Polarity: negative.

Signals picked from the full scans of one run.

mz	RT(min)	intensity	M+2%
875.157	3.83	6.7e1	-
533.046	3.83	5.7e1	-
485.046	3.83	5.3e1	-
860.123	3.83	4.8e1	-
386.113	3.84	1.6e3	-
205.044	3.84	1.3e3	-
223.057	3.84	1.2e3	-
824.147	3.84	7.7e2	-
247.060	3.84	5.9e2	-
1210.273	3.84	4.8e2	38
771.233	3.84	4.7e2	-
387.124	3.84	3.5e2	-
871.161	3.84	3.2e2	-
206.056	3.84	2.5e2	-
325.097	3.84	2.0e2	-
164.047	3.84	1.9e2	-
224.068	3.84	1.8e2	-
1157.358	3.84	1.1e2	-
295.082	3.84	1.0e2	-
607.164	3.84	9.4e1	-
770.225	3.84	8.0e1	-
221.083	3.84	6.2e1	-
116.929	3.84	5.9e1	-
179.070	3.84	5.9e1	-
367.102	3.84	5.0e1	-
1181.318	3.84	4.4e1	-
190.026	3.85	3.2e2	-
265.072	3.85	2.0e2	-
501.083	3.85	9.9e1	-
427.105	3.85	7.6e1	-
870.154	3.85	6.8e1	-
813.211	3.85	4.9e1	-
1208.273	3.85	4.5e1	-
531.041	3.86	2.5e2	23
551.176	3.86	1.8e2	-
526.037	3.86	4.6e1	-
594.154	3.87	1.3e2	-
468.153	3.88	8.0e1	-
232.072	3.89	2.0e2	-
233.070	3.89	1.1e2	-
755.190	3.90	4.6e1	-
549.081	3.91	9.6e1	-
478.055	3.92	1.9e3	-
479.060	3.92	1.4e3	-
873.165	3.92	3.6e2	60
509.057	3.92	3.5e2	-
575.983	3.92	2.3e2	-
480.071	3.92	2.2e2	-
955.137	3.92	2.1e2	-
525.054	3.92	8.3e1	-
1009.058	3.92	6.7e1	-
483.060	3.92	4.5e1	-
493.060	3.93	2.5e2	23
956.152	3.93	7.5e1	-
481.060	3.94	3.7e2	-
506.122	3.95	2.2e2	-
193.049	3.95	6.1e1	-
389.124	3.96	2.4e2	-
341.101	3.96	4.9e1	-
577.157	3.97	1.7e2	-
551.181	3.97	1.3e2	-
485.039	3.97	1.1e2	-
455.081	3.97	6.0e1	-
474.007	3.97	6.0e1	-
386.116	3.98	6.2e2	-
205.049	3.98	6.1e2	-
223.060	3.98	5.7e2	-
609.145	3.98	5.6e2	9
824.149	3.98	3.6e2	-
247.062	3.98	2.3e2	-
387.125	3.98	1.3e2	-
190.027	3.98	1.1e2	-
164.047	3.98	9.9e1	-
206.056	3.98	9.3e1	-
439.035	3.98	5.9e1	-
681.240	3.99	1.5e2	-
519.185	3.99	1.5e2	-
722.122	3.99	9.2e1	-
265.074	3.99	8.3e1	-
357.135	3.99	4.5e1	-
421.162	4.02	4.6e1	-
431.193	4.03	4.5e2	-
385.190	4.03	2.9e2	-
433.208	4.03	1.2e2	-
485.105	4.03	7.6e1	-
369.083	4.04	4.4e2	-
389.123	4.04	1.6e2	-
193.052	4.04	9.3e1	-
195.063	4.04	4.4e1	-
490.134	4.08	5.1e1	-
755.207	4.11	1.1e2	-
1341.360	4.15	5.2e1	-
648.165	4.16	6.7e1	-
369.083	4.17	2.2e2	-
352.103	4.17	1.2e2	-
460.132	4.18	7.8e1	-
389.124	4.19	8.6e1	-
513.209	4.19	1.3e2	-
551.180	4.19	4.9e1	-
389.129	4.25	8.6e1	-
